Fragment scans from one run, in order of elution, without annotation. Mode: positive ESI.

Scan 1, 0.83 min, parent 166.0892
main peaks (25-100%): 166.086, 120.080. other peaks (0-25%): 121.080, 84.963, 120.976, 131.050, 97.101, 125.985.

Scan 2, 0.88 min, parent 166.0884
main peaks (25-100%): 166.087, 120.081. other peaks (0-25%): 162.009, 121.085.

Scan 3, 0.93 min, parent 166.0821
main peaks (25-100%): 120.081. other peaks (0-25%): 121.082.

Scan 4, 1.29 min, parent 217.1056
main peaks (25-100%): 217.105. other peaks (0-25%): 209.074, 192.013, 143.993, 174.957, 143.066.

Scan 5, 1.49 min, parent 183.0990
main peaks (25-100%): 183.101, 159.969. other peaks (0-25%): 141.959, 89.941, 160.969, 97.968, 177.981, 150.001, 108.955, 113.961, 156.987, 179.949, 149.982, 178.990.

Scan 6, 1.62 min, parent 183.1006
main peaks (25-100%): 183.097, 159.967. other peaks (0-25%): 113.962, 141.960, 153.013, 131.975, 156.131, 164.995, 123.073, 162.010, 157.969, 99.044.

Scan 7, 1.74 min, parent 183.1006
main peaks (25-100%): 183.099. other peaks (0-25%): 159.969, 165.096, 149.979, 147.969, 177.989, 157.152.

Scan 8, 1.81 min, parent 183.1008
main peaks (25-100%): 183.098. other peaks (0-25%): 159.969, 133.029, 155.073, 165.088, 178.973, 139.071, 113.961, 97.972, 141.957, 93.053.

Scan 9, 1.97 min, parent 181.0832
main peaks (25-100%): 181.085. other peaks (0-25%): 105.075, 125.059, 141.954, 159.969.

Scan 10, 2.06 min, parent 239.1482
main peaks (25-100%): 239.146, 133.086. other peaks (0-25%): 89.057, 90.062, 221.083, 195.113, 223.066, 151.096.

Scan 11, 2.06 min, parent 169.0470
main peaks (25-100%): 169.051. other peaks (0-25%): 127.077, 141.057, 109.060, 126.030.

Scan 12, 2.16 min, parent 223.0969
main peaks (25-100%): 223.094. other peaks (0-25%): 113.971, 205.086, 219.054, 200.031, 206.085.

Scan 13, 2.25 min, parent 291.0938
main peaks (25-100%): 139.040, 123.044, 289.135. other peaks (0-25%): 165.051, 207.059, 272.934, 169.060, 273.078, 147.036, 189.056, 99.047, 251.060, 274.072, 197.080, 274.176, 161.879, 130.047, 214.991.

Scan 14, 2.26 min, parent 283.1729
main peaks (25-100%): 283.172, 133.083, 177.169, 279.015, 265.132. other peaks (0-25%): 89.059, 159.070, 240.148, 237.118, 185.087, 221.140, 192.102, 239.165, 134.087, 268.144.

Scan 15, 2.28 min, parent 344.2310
main peaks (25-100%): 327.200. other peaks (0-25%): 170.061, 284.854, 185.081, 342.169, 177.109, 141.053, 283.169, 193.044, 195.116, 342.208, 328.208.

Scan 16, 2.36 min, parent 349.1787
main peaks (25-100%): 349.182, 185.081. other peaks (0-25%): 186.080, 153.057, 347.333, 101.061, 236.088, 181.041, 289.235, 241.138, 154.064, 347.133, 287.134, 305.094, 320.060, 168.932, 291.128, 311.113, 95.016, 171.030, 147.982, 234.907.

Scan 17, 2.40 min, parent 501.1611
main peaks (25-100%): 501.161. other peaks (0-25%): 317.079, 335.122, 439.414, 411.118, 283.150, 227.114, 160.998, 301.100, 206.054, 471.071, 471.099, 333.047, 315.050, 295.116, 316.085, 370.132, 486.136, 323.121, 267.112.

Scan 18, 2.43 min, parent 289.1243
main peaks (25-100%): 289.127. other peaks (0-25%): 287.158, 95.050, 239.126, 195.101, 253.104, 233.076, 209.115, 249.088, 165.065, 211.244, 179.103, 243.116, 194.965, 271.129, 254.094, 226.126.

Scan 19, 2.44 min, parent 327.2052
main peaks (25-100%): 327.203, 133.087, 325.169, 285.278. other peaks (0-25%): 311.175, 140.073, 177.110, 239.153, 244.221, 89.063, 211.081, 262.069, 226.993, 304.295, 293.111, 266.147, 167.031, 304.990, 307.064, 273.176, 310.164, 263.122.

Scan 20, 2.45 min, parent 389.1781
main peaks (25-100%): 389.179, 371.231. other peaks (0-25%): 133.088, 175.037, 372.237, 252.938, 177.112, 178.113, 208.059, 387.092, 386.112, 293.932, 195.128, 213.115.

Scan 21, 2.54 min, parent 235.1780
main peaks (25-100%): 235.180. other peaks (0-25%): 86.094, 174.064, 127.076, 230.006, 87.098, 181.050, 184.998, 197.160.

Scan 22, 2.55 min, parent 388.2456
main peaks (25-100%): 371.227, 177.114, 372.238. other peaks (0-25%): 207.137, 221.132, 89.058, 225.150, 94.033, 386.149, 131.076, 283.174, 189.125, 239.146, 251.121, 271.119, 373.247, 317.132, 264.982, 325.180, 198.874, 261.132.

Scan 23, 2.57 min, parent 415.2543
main peaks (25-100%): 415.257, 177.109, 307.102, 221.133, 158.931, 133.087, 331.079, 184.174, 261.058, 323.212, 396.196, 399.016. other peaks (0-25%): 399.283, 339.223, 249.067, 374.162, 356.174, 313.111, 241.011, 373.108, 395.146, 172.110.

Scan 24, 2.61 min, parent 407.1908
main peaks (25-100%): 407.190. other peaks (0-25%): 405.170, 268.081, 165.129, 291.008, 236.087, 124.040, 185.051, 343.077, 212.045, 341.006, 250.071, 342.204, 227.085, 350.184, 99.046, 349.182, 335.072, 377.174, 389.149, 231.151, 340.228.

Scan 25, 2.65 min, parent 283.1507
main peaks (25-100%): 283.151. other peaks (0-25%): 281.131, 205.076, 210.991, 266.006, 109.063, 205.120, 219.171, 265.144, 185.116, 247.233, 175.064, 267.181, 117.002.

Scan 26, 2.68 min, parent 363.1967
main peaks (25-100%): 363.199. other peaks (0-25%): 293.114, 361.050, 161.069, 327.168, 258.098, 361.119, 115.076, 289.027, 207.065, 276.191, 200.054, 361.176, 347.110, 213.126, 284.224, 121.083, 300.915.

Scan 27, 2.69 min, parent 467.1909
main peaks (25-100%): 465.229, 210.083, 189.041, 235.098, 183.066, 177.054, 247.129, 266.073, 303.098, 423.097, 109.048, 465.185, 319.128, 267.154, 219.051, 359.259, 463.426, 154.070.

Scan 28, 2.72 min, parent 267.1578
main peaks (25-100%): 267.155. other peaks (0-25%): 249.110, 85.065, 187.099, 232.127, 209.117, 207.098, 251.125, 181.085, 239.932, 263.108, 173.094, 160.083, 177.123, 180.946, 205.034, 243.114, 172.797, 175.940, 249.850.

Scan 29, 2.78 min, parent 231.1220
main peaks (25-100%): 231.125, 157.085. other peaks (0-25%): 205.023, 213.109, 167.072, 129.089, 178.104, 176.097, 214.114, 95.082, 175.095, 112.075.

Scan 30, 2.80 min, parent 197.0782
main peaks (25-100%): 197.076. other peaks (0-25%): 125.005, 179.103, 174.976, 127.090, 180.031, 167.058, 171.065, 107.087, 162.810.

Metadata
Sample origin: Homo sapiens
MS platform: maXis
Preparation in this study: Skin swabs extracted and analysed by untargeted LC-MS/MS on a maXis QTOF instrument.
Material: skin swab
Clinical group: psoriasis
Study: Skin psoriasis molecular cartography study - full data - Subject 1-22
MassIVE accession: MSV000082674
